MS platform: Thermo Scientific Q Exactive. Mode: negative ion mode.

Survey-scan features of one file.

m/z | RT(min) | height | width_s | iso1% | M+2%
175.061 | 10.17 | 8.4e5 | 25 | - | -
301.130 | 10.17 | 3.3e5 | 43 | - | -
147.021 | 10.17 | 3.8e5 | 9 | - | -
175.025 | 10.17 | 2.6e5 | 21 | - | -
253.087 | 10.18 | 9.5e5 | 8 | 11 | -
130.135 | 10.18 | 4.4e5 | 4 | - | -
145.070 | 10.18 | 3.9e5 | 2 | - | -
144.958 | 10.20 | 3.2e5 | 3 | - | -
145.071 | 10.20 | 2.1e5 | 4 | - | -
180.161 | 10.21 | 2.2e5 | 3 | - | -
249.022 | 10.22 | 9.1e5 | 5 | - | -
79.957 | 10.24 | 5.1e5 | 7 | - | -
271.004 | 10.25 | 1.1e6 | 6 | 6 | 10
163.040 | 10.25 | 6.4e5 | 7 | - | -
106.041 | 10.25 | 6.3e5 | 1 | - | -
206.011 | 10.25 | 4.8e5 | 7 | - | -
125.007 | 10.25 | 3.9e5 | 6 | - | -
130.040 | 10.26 | 3.8e5 | 2 | - | -
208.985 | 10.27 | 1.5e6 | 8 | - | -
327.064 | 10.27 | 5.4e5 | 7 | 15 | -
93.035 | 10.27 | 3.3e5 | 21 | - | -
356.029 | 10.27 | 3.0e5 | 18 | - | -
124.052 | 10.27 | 5.6e5 | 3 | - | -
361.141 | 10.27 | 4.0e5 | 12 | - | -
106.041 | 10.28 | 4.5e5 | 1 | - | -
181.966 | 10.28 | 3.0e5 | 8 | - | -
163.040 | 10.28 | 6.9e5 | 13 | 11 | -
119.050 | 10.28 | 4.4e5 | 17 | - | -
116.111 | 10.28 | 2.9e5 | 2 | - | -
182.071 | 10.29 | 4.5e5 | 16 | 11 | -
116.033 | 10.29 | 3.4e5 | 3 | - | -
180.143 | 10.31 | 9.0e5 | 3 | 10 | -
130.135 | 10.31 | 3.7e5 | 3 | - | -
182.074 | 10.31 | 2.1e5 | 13 | - | -
202.049 | 10.31 | 9.1e5 | 27 | 11 | -
276.055 | 10.31 | 3.5e5 | 19 | - | -
181.064 | 10.31 | 3.1e5 | 19 | - | -
216.043 | 10.32 | 2.8e5 | 13 | - | -
179.989 | 10.33 | 8.5e5 | 2 | 11 | -
116.032 | 10.33 | 6.5e5 | 2 | - | -
